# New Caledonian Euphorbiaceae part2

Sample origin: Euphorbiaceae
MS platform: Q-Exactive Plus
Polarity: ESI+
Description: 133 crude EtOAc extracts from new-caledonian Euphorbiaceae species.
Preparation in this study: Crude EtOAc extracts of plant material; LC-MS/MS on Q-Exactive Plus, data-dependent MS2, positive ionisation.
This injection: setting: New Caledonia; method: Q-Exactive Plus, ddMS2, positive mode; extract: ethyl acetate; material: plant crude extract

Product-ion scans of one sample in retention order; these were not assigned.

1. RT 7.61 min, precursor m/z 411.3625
m/z	69.0705	81.0704	93.0703	95.0859	105.0701	107.0858	109.1014	119.0858	121.1013	123.1169	133.1013	135.1169	137.1326	147.1168	149.1325	161.1324	163.1481	175.1484	177.1638	187.1482	189.1638	203.1793
Relative intensity	25	59	29	100	26	59	75	34	61	40	41	40	25	48	50	36	53	37	62	31	74	47

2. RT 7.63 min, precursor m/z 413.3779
m/z	57.0342	69.0706	81.0705	83.0860	93.0703	95.0860	107.0859	109.1016	121.1015	123.1171	133.1014	135.1169	137.1326	147.1169	149.1327	161.1327	163.1482	175.1482	177.1639	189.1641	191.1796	203.1796
Relative intensity	17	18	48	15	24	100	46	66	53	40	17	48	15	23	86	14	78	19	65	25	28	27

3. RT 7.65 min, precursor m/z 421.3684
m/z	57.0706	69.0705	71.0861	81.0704	83.0860	93.0703	95.0860	97.1015	111.0807	111.1171	127.0754	139.0754	153.0910	167.1067	181.1224	195.1380	207.1380	209.1534	223.1689	265.2161	403.3574	421.3686
Relative intensity	18	33	15	10	27	38	37	18	26	10	12	100	46	31	34	27	13	19	10	12	27	16

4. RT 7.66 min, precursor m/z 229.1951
m/z	69.0704	81.0704	93.0702	95.0859	105.0702	107.0858	109.1015	119.0858	121.1013	131.0856	133.1013	135.1168	145.1011	147.1168	159.1168	160.1201	173.1324	174.1359	186.1404	187.1481	201.1636	229.1950
Relative intensity	3	6	4	10	4	9	8	7	13	8	10	7	15	11	43	6	45	6	5	13	6	100

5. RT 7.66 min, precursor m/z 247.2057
m/z	81.0704	93.0703	95.0860	107.0858	109.1015	119.0858	121.1014	123.0806	123.1169	133.1013	135.1169	137.1326	145.1010	149.1326	159.1168	163.1481	173.1324	175.1482	187.1479	229.1950	230.1982	247.2057
Relative intensity	32	21	56	34	63	25	38	31	20	18	30	16	13	17	44	13	47	52	13	100	17	48

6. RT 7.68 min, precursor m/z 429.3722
m/z	57.0706	69.0705	81.0703	83.0860	93.0704	95.0859	97.1016	107.0858	109.1014	111.1171	119.0858	121.1014	123.1169	133.1012	135.1168	137.1325	147.1167	149.1325	161.1325	163.1484	165.0910	311.2939
Relative intensity	24	44	64	33	21	100	21	45	93	21	21	56	49	20	41	47	22	31	22	29	40	51

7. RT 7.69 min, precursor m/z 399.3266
m/z	69.0705	81.0704	85.0653	93.0703	95.0859	107.0858	109.1014	119.0857	121.1013	123.1169	133.1012	135.1167	137.1324	147.1168	149.1324	161.1326	163.1481	175.1481	177.1638	191.1794	193.1225	205.1949
Relative intensity	26	45	21	23	100	51	81	20	70	46	21	45	35	37	35	22	28	15	24	17	17	23

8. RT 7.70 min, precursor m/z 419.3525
m/z	55.0550	57.0706	69.0705	71.0862	81.0704	83.0860	95.0860	97.1016	109.1014	111.1172	121.1013	125.0599	137.0597	138.0630	151.0753	165.0910	179.1066	191.1066	193.1223	205.1222	207.1379	401.3411
Relative intensity	7	12	22	8	8	17	13	13	9	6	5	10	100	6	23	14	16	5	14	6	8	7

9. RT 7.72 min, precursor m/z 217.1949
m/z	67.0549	69.0705	81.0704	93.0704	95.0860	105.0702	107.0859	109.1015	119.0857	121.1014	123.1170	133.1013	135.1168	143.0859	147.1168	157.1010	159.1169	160.1200	161.1324	175.1481	199.1483	217.1950
Relative intensity	11	22	34	19	70	32	48	95	48	49	31	35	20	10	57	18	64	12	70	22	18	100

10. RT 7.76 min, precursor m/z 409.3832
m/z	69.0705	81.0704	83.0861	93.0704	95.0860	107.0859	109.1015	119.0858	121.1014	123.1171	133.1013	135.1170	137.1326	147.1169	149.1326	161.1326	163.1482	175.1484	189.1639	191.1796	203.1794	257.2263
Relative intensity	32	61	22	23	100	48	86	24	56	48	28	44	32	29	55	33	33	19	23	30	23	19

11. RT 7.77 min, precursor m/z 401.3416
m/z	69.0705	81.0704	85.0653	95.0859	107.0858	109.1015	111.1170	119.0858	121.1014	123.1171	133.1013	135.0805	135.1169	137.1326	147.1168	149.1327	163.1117	163.1479	177.1636	191.1794	283.2632	383.3310
Relative intensity	35	52	22	98	44	83	22	52	42	50	21	78	33	37	50	30	100	31	23	22	39	52

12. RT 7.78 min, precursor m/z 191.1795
m/z	55.0549	69.0705	81.0705	83.0861	93.0704	95.0860	97.1016	107.0859	109.1015	121.1014	122.1047	123.1172	131.0857	133.1013	135.0807	135.1169	136.1200	149.0822	149.1326	163.1115	173.0961	191.1795
Relative intensity	6	23	11	15	20	65	10	35	34	69	5	7	5	8	11	59	5	4	18	5	6	100

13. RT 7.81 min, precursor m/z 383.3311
m/z	81.0704	93.0703	95.0860	105.0702	107.0859	109.1015	119.0857	121.1014	123.1170	133.1013	135.1169	147.1169	149.1325	159.1168	161.1325	163.1482	175.1482	177.1636	189.1636	191.1795	203.1797	383.3309
Relative intensity	55	31	100	32	54	64	45	65	34	37	45	41	57	23	61	37	32	19	23	54	25	21

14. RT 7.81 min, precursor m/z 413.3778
m/z	69.0705	81.0704	83.0860	93.0703	95.0859	107.0858	109.1014	119.0856	121.1013	123.1169	133.1013	135.1168	137.1324	147.1168	149.1325	161.1324	163.1480	175.1481	177.1637	189.1637	191.1793	203.1794
Relative intensity	20	54	15	25	100	47	69	15	53	38	18	49	19	21	83	17	70	18	63	24	26	26

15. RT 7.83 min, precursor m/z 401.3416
m/z	67.0550	69.0706	81.0706	83.0862	93.0705	95.0861	97.1018	107.0861	109.1017	110.1050	111.1173	121.1016	123.1172	135.1171	137.1328	149.1328	153.0913	163.1484	177.1642	191.1799	205.1955	283.2631
Relative intensity	9	16	20	8	10	62	8	22	100	7	11	28	27	24	9	20	8	18	11	11	11	5

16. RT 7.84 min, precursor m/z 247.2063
m/z	69.0707	81.0706	93.0706	95.0862	107.0862	109.1018	111.0811	119.0861	121.1018	123.0810	123.1173	133.1016	135.1172	137.0966	149.1329	159.1173	163.1486	173.1331	175.1486	229.1958	230.1990	247.2063
Relative intensity	13	31	14	61	30	34	14	25	32	84	20	19	21	14	15	38	15	50	56	100	17	47

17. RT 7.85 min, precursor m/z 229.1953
m/z	81.0705	93.0704	95.0861	105.0704	107.0860	109.1016	119.0859	121.1015	123.1171	131.0857	133.1014	135.1171	145.1013	147.1170	159.1170	160.1202	161.1328	173.1327	174.1364	187.1482	201.1638	229.1953
Relative intensity	11	8	14	6	16	12	13	19	5	10	13	11	21	13	53	7	4	50	6	15	9	100

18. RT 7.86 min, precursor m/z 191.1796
m/z	55.0550	69.0706	79.0547	81.0705	83.0862	93.0704	95.0861	97.1018	107.0860	109.1017	121.1015	123.1172	133.1014	135.0810	135.1171	136.1203	145.1013	149.0824	149.1327	163.1114	173.0965	191.1797
Relative intensity	10	29	6	25	19	26	77	14	48	37	84	7	11	9	72	7	6	8	21	8	8	100

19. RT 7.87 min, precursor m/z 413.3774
m/z	57.0342	69.0706	81.0704	83.0862	93.0704	95.0860	107.0859	109.1015	121.1013	123.1171	133.1014	135.1169	137.1324	147.1169	149.1326	161.1325	163.1482	175.1482	177.1639	189.1637	191.1795	203.1795
Relative intensity	14	18	48	17	27	100	47	63	53	34	16	50	15	19	86	17	66	19	71	26	28	25

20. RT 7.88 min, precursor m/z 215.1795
m/z	69.0706	81.0703	93.0704	95.0860	105.0701	107.0859	109.1015	119.0858	121.1014	131.0858	133.1014	145.1013	147.1168	157.1006	159.1169	160.1202	172.1246	173.1325	174.1364	186.1405	187.1482	215.1795
Relative intensity	2	3	3	5	3	5	2	6	6	5	4	13	5	1	32	3	3	16	1	4	7	100

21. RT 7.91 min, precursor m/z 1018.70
m/z	161.0567	177.0882	191.1042	217.1198	229.1195	230.1233	231.1353	243.1356	245.1507	257.1510	261.1470	263.1612	285.1813	297.1830	313.2126	329.2084	345.2030	347.2192	395.2535	413.2650	415.2804	481.3264
Relative intensity	27	42	24	57	100	21	21	23	91	21	45	21	22	52	44	26	38	27	23	33	31	27

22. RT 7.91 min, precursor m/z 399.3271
m/z	69.0706	71.0499	81.0706	85.0654	95.0861	107.0861	109.1017	111.1172	119.0860	121.1016	123.1172	133.1017	135.1172	137.1328	147.1172	151.1120	175.1122	179.1070	181.1227	193.1228	381.3154	399.3215
Relative intensity	39	22	39	34	60	25	54	19	19	26	31	19	26	33	31	23	30	25	73	79	18	100

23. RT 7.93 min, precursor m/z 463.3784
m/z	55.0550	57.0706	69.0705	71.0861	81.0704	83.0861	85.1017	95.0860	97.1016	107.0859	111.1172	137.0598	139.0754	149.0960	151.0754	165.0546	167.0703	177.0910	179.0700	403.3568	417.3731	445.3679
Relative intensity	16	38	42	29	19	31	15	21	26	13	13	27	50	14	20	24	17	100	19	18	14	30

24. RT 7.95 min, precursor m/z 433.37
m/z	69.0705	81.0705	95.0859	109.1014	150.0676	151.0754	152.0790	164.0834	175.0752	177.0909	191.1067	192.1101	205.1222	414.3485
Relative intensity	2	3	3	2	17	100	13	3	2	3	22	5	5	2

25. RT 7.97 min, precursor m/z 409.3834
m/z	57.0707	69.0705	81.0705	83.0861	95.0860	107.0859	109.1016	119.0858	121.1015	123.1171	133.1013	135.1170	137.1326	147.1169	149.1326	161.1325	163.1482	175.1483	177.1638	189.1640	191.1796	203.1797
Relative intensity	24	30	51	21	95	45	76	22	49	47	24	36	28	26	63	28	100	28	32	31	22	26

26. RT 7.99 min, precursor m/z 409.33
m/z	57.0706	69.0705	71.0861	81.0704	83.0861	95.0859	107.0858	109.1014	121.1013	123.1170	133.1012	135.1168	137.1325	147.1168	149.1325	161.1326	163.1480	175.1482	177.1637	189.1637	191.1791	203.1794
Relative intensity	43	26	35	36	20	69	38	65	38	38	16	28	24	16	63	22	100	26	30	25	20	18

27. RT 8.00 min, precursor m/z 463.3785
m/z	57.0706	69.0705	71.0862	81.0704	83.0861	85.1017	95.0859	97.1016	107.0859	109.1016	111.1171	137.0598	139.0754	151.0754	165.0549	167.0702	177.0910	179.0703	193.0858	403.3562	417.3734	445.3677
Relative intensity	37	43	31	20	37	18	23	23	15	16	15	33	50	20	21	19	100	35	14	18	15	39

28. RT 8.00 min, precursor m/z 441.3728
m/z	69.0705	81.0704	93.0703	95.0860	107.0858	109.1015	119.0858	121.1014	123.1170	133.1013	135.1169	137.1326	147.1169	149.1326	159.1168	161.1324	163.1481	175.1480	177.1640	189.1639	191.1795	441.3749
Relative intensity	35	53	23	99	56	100	21	59	44	28	49	25	30	32	21	24	24	21	20	25	20	45

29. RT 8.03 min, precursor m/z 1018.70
m/z	159.0781	161.0573	177.0887	191.1047	217.1199	229.1198	230.1229	243.1355	245.1511	246.1545	257.1518	259.1666	261.1458	285.1818	297.1826	313.2130	327.1914	329.2072	345.2034	365.2441	413.2667	481.3266
Relative intensity	17	30	67	22	28	100	18	26	68	17	19	22	19	23	43	38	19	18	35	17	27	15

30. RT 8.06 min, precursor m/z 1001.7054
m/z	159.0784	160.0859	177.0884	191.1046	217.1199	229.1200	243.1355	245.1512	259.1665	261.1461	297.1830	313.1768	313.2134	327.1933	329.2082	343.2239	345.2038	395.2549	397.2710	413.2661	481.3333	549.3937
Relative intensity	28	26	73	28	46	100	37	99	36	39	46	39	63	34	53	27	60	27	40	54	32	34

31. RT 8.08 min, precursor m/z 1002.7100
m/z	151.0732	177.0885	191.1042	217.1198	229.1196	243.1350	245.1512	259.1667	261.1461	285.1822	297.1823	313.1766	313.2134	327.1913	329.2068	345.2036	347.2189	395.2540	397.2694	413.2636	465.3303	481.3286
Relative intensity	26	81	32	48	100	31	94	40	33	31	55	41	56	30	57	47	31	26	30	38	29	37

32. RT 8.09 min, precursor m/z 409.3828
m/z	69.0704	81.0704	83.0860	93.0703	95.0859	107.0858	109.1014	119.0857	121.1013	123.1169	133.1011	135.1168	137.1324	147.1168	149.1323	161.1324	163.1480	175.1481	189.1636	191.1793	203.1795	229.1949
Relative intensity	18	54	14	13	100	28	77	14	41	42	17	25	64	15	26	17	23	13	20	14	15	33

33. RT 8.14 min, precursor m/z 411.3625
m/z	81.0704	93.0704	95.0859	107.0859	109.1015	119.0858	121.1014	123.1170	133.1013	135.1169	137.1324	147.1169	149.1326	161.1324	163.1481	175.1482	177.1637	187.1481	189.1638	203.1795	231.2106	393.3515
Relative intensity	64	29	100	52	76	28	55	39	34	39	33	38	44	29	97	34	38	47	39	48	29	29

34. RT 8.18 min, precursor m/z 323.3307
m/z	55.0550	57.0706	63.9332	67.0548	69.0705	71.0497	71.0861	81.0704	83.0860	85.1016	95.0859	96.0893	97.1016	99.0807	109.1015	110.1050	111.1171	113.0965	123.1170	125.1328	137.1324	151.1478
Relative intensity	20	55	8	19	58	11	39	63	55	23	100	6	45	6	94	5	20	4	49	4	17	9

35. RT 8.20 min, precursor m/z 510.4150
m/z	55.0548	57.0705	62.9824	67.0548	69.0704	71.0496	71.0860	81.0703	83.0859	85.1017	89.0602	95.0859	97.1015	99.0806	109.1014	111.1168	123.1170	137.1323	151.1479	165.1640	305.3193	385.3044
Relative intensity	16	46	20	12	41	6	50	42	52	23	10	96	57	16	100	32	67	34	18	6	9	5

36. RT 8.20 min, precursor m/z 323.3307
m/z	55.0549	57.0706	67.0548	69.0705	70.0738	71.0497	71.0861	81.0703	82.0736	83.0860	85.1016	95.0859	96.0892	97.1015	99.0807	109.1014	110.1047	111.1170	123.1169	124.1203	137.1324	151.1479
Relative intensity	19	56	20	56	5	12	40	63	6	53	21	100	11	41	8	92	12	18	49	7	17	8

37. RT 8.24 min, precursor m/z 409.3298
m/z	55.0549	57.0706	64.0686	69.0705	71.0861	81.0703	83.0860	85.1016	93.0702	95.0859	97.1015	107.0858	109.1014	111.1171	121.1013	125.0234	127.0391	133.1012	135.1167	139.0754	149.1323	177.0910
Relative intensity	27	87	33	100	63	49	73	29	28	70	67	47	52	38	39	68	60	31	32	26	32	52

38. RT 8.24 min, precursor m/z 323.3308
m/z	55.0550	57.0706	67.0549	69.0705	71.0497	71.0861	81.0704	83.0860	84.0891	85.1017	95.0859	96.0892	97.1016	99.0808	109.1015	110.1048	111.1172	113.0962	123.1170	125.1325	137.1325	151.1481
Relative intensity	21	56	16	56	13	39	64	50	4	22	100	5	41	8	92	5	19	5	48	4	15	9

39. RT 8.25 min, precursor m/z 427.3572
m/z	69.0705	81.0704	83.0860	93.0702	95.0859	107.0858	109.1014	119.0857	121.1014	123.1169	133.1012	135.1168	147.1168	149.1324	159.1169	161.1324	163.1480	173.1323	175.1483	177.1638	187.1482	229.1948
Relative intensity	38	56	27	31	100	67	97	29	68	36	35	43	34	85	30	47	43	30	31	53	26	26

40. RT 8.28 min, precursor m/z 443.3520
m/z	69.0705	81.0703	93.0703	95.0859	107.0858	109.1014	111.1171	119.0857	121.1013	123.0807	123.1169	125.0960	133.1012	135.1169	137.1325	149.1324	161.1328	163.1481	175.1481	177.1640	189.1636	205.1952
Relative intensity	15	25	12	95	27	100	19	11	40	14	29	23	14	36	19	30	12	21	12	14	11	42

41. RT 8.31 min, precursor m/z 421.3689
m/z	55.0549	57.0706	69.0705	71.0861	81.0704	83.0496	83.0860	85.1017	95.0859	97.1016	107.0858	109.1015	111.1171	121.1015	133.1012	137.0596	155.0704	161.0961	161.1327	175.1117	189.1276	375.3622
Relative intensity	38	79	86	60	53	100	68	34	86	48	36	60	31	38	33	81	52	51	31	36	42	51

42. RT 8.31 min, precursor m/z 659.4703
m/z	375.1978	659.4701
Relative intensity	2	100

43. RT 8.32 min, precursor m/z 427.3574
m/z	69.0705	81.0704	83.0861	93.0702	95.0859	107.0858	109.1014	119.0857	121.1013	123.1170	133.1011	135.1168	137.1327	147.1169	149.1324	161.1326	163.1480	165.0910	175.1482	177.1638	191.1795	203.1790
Relative intensity	33	35	22	19	100	46	97	22	58	39	24	38	24	20	31	23	25	18	17	16	18	24

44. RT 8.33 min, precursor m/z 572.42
m/z	287.1460	572.4210
Relative intensity	3	100

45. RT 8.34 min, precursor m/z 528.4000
m/z	64.5324	243.1202	528.3950
Relative intensity	2	2	100

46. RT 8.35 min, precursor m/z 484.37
m/z	95.0858	199.0943	218.0786	219.0268	484.3690
Relative intensity	1	1	1	1	100

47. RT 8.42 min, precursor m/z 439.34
m/z	57.0705	69.0704	81.0704	89.0602	93.0701	95.0859	105.0701	107.0857	109.1015	119.0855	121.1015	123.1171	133.1011	135.1170	137.1327	147.1166	149.1321	159.1172	161.1322	187.1478	191.1794	439.3422
Relative intensity	4	5	9	7	5	15	4	7	13	4	8	7	4	7	6	4	4	5	5	4	4	100

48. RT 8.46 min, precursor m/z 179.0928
m/z	56.0133	68.0501	95.0608	96.0561	97.0400	97.0763	105.0703	109.0762	110.0715	111.0921	112.0870	120.0557	136.0868	137.0821	138.0671	138.0860	138.1024	139.0978	161.0819	161.1320	162.1022	179.0931
Relative intensity	25	5	25	3	17	5	2	3	8	3	3	4	11	100	3	5	7	3	5	3	3	16

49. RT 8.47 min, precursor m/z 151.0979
m/z	56.0502	67.0297	68.0501	69.0453	70.0658	81.0453	82.0656	83.0608	84.0562	93.0451	93.0703	95.0607	97.0763	109.0765	110.0716	111.0795	111.0909	122.0715	124.0870	134.0713	135.0917	151.0977
Relative intensity	4	8	16	15	5	4	7	11	6	4	5	5	8	17	50	62	8	9	19	14	5	100

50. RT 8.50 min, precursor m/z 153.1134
m/z	56.0502	59.0611	68.0501	69.0453	70.0657	71.0609	72.0450	72.0814	83.0609	85.0765	95.0608	97.0764	109.0763	110.0716	111.0801	111.0919	112.0873	113.1074	126.1026	136.0869	137.1071	153.1133
Relative intensity	4	6	8	6	18	8	5	5	6	18	21	6	10	25	16	33	67	5	4	36	5	100

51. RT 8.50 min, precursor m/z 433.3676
m/z	57.0706	69.0705	71.0860	81.0703	83.0860	85.1016	95.0859	97.1016	109.1013	111.1172	113.0600	121.0649	123.0806	125.0598	139.0754	145.1018	151.0751	155.0702	156.0741	165.0911	167.0701	311.2940
Relative intensity	14	14	9	6	14	4	6	9	6	8	15	5	20	29	30	5	5	100	6	4	25	5

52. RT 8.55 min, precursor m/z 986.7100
m/z	80.0236	161.0571	177.0888	191.1037	217.1193	229.1198	243.1357	245.1511	259.1656	261.1458	285.1815	297.1821	313.2132	329.2075	345.2018	381.2784	397.2704	413.2647	415.2798	463.3150	481.3287	549.3882
Relative intensity	26	23	50	26	37	100	33	99	26	35	28	54	55	35	23	28	23	33	22	23	35	27

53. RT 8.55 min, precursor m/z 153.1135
m/z	58.0658	59.0610	68.0501	69.0453	70.0657	71.0609	72.0449	83.0608	85.0765	95.0607	97.0764	109.0762	110.0715	111.0799	111.0918	112.0872	113.1075	124.0755	126.1026	136.0868	137.1070	153.1132
Relative intensity	5	6	9	7	17	8	8	6	17	20	8	11	28	20	33	71	5	8	6	42	7	100

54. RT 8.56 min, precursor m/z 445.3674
m/z	55.0550	57.0706	69.0705	71.0861	81.0703	83.0860	85.1018	93.0702	95.0859	97.1014	107.0858	109.1014	111.1171	137.0597	139.0752	151.0754	163.0748	165.0909	171.1165	177.0910	189.1277	203.1064
Relative intensity	42	99	100	68	59	90	36	33	67	56	30	49	35	32	75	30	29	96	29	41	34	40

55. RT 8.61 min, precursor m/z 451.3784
m/z	55.0548	57.0706	69.0705	71.0862	81.0703	83.0860	85.1018	89.0602	93.0703	95.0861	97.1016	99.0444	100.0476	107.0859	109.1018	111.1170	121.1012	123.1169	127.0391	135.1168	149.1326	155.0706
Relative intensity	4	11	9	9	11	7	6	10	5	11	5	100	4	6	7	4	8	5	12	4	4	5

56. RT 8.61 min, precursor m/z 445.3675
m/z	55.0550	57.0706	69.0705	71.0861	81.0704	83.0860	85.1017	93.0704	95.0859	97.1016	107.0858	109.1014	111.1170	121.1014	137.0597	139.0752	151.0751	165.0910	177.0910	179.0703	203.1065	445.3710
Relative intensity	26	82	100	66	49	81	32	25	58	54	34	41	32	27	33	61	38	100	31	40	31	48

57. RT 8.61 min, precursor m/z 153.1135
m/z	56.0502	58.0658	59.0610	68.0501	69.0453	70.0657	71.0610	72.0450	72.0814	83.0609	85.0765	95.0607	97.0763	109.0763	110.0716	111.0800	111.0918	112.0872	126.1025	136.0869	137.1068	153.1132
Relative intensity	5	5	6	9	6	17	9	5	5	6	16	23	8	13	23	17	33	68	6	45	5	100

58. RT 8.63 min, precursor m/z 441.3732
m/z	69.0704	81.0704	95.0859	107.0857	109.1014	111.1170	119.0857	121.1012	123.1168	133.1012	135.1169	137.1326	147.1170	149.1324	161.1320	175.1483	177.1637	189.1631	295.2415	405.3517	423.3617	424.3655
Relative intensity	19	22	47	22	42	22	100	28	24	14	19	20	14	19	13	18	19	13	13	29	83	19

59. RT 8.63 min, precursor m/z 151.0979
m/z	56.0502	67.0297	68.0501	69.0453	70.0657	82.0656	83.0608	84.0561	93.0452	93.0702	95.0606	97.0764	107.0606	109.0765	110.0716	111.0795	122.0713	123.0920	124.0871	134.0713	135.0918	151.0977
Relative intensity	4	6	14	15	5	6	12	6	4	3	5	8	4	19	52	62	7	3	17	15	7	100

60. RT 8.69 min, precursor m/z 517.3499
m/z	64.0543	64.0580	81.0701	95.0859	105.0697	109.1017	119.0862	159.1173	429.3339	430.3376	457.3268
Relative intensity	8	14	2	5	2	3	2	2	100	25	8
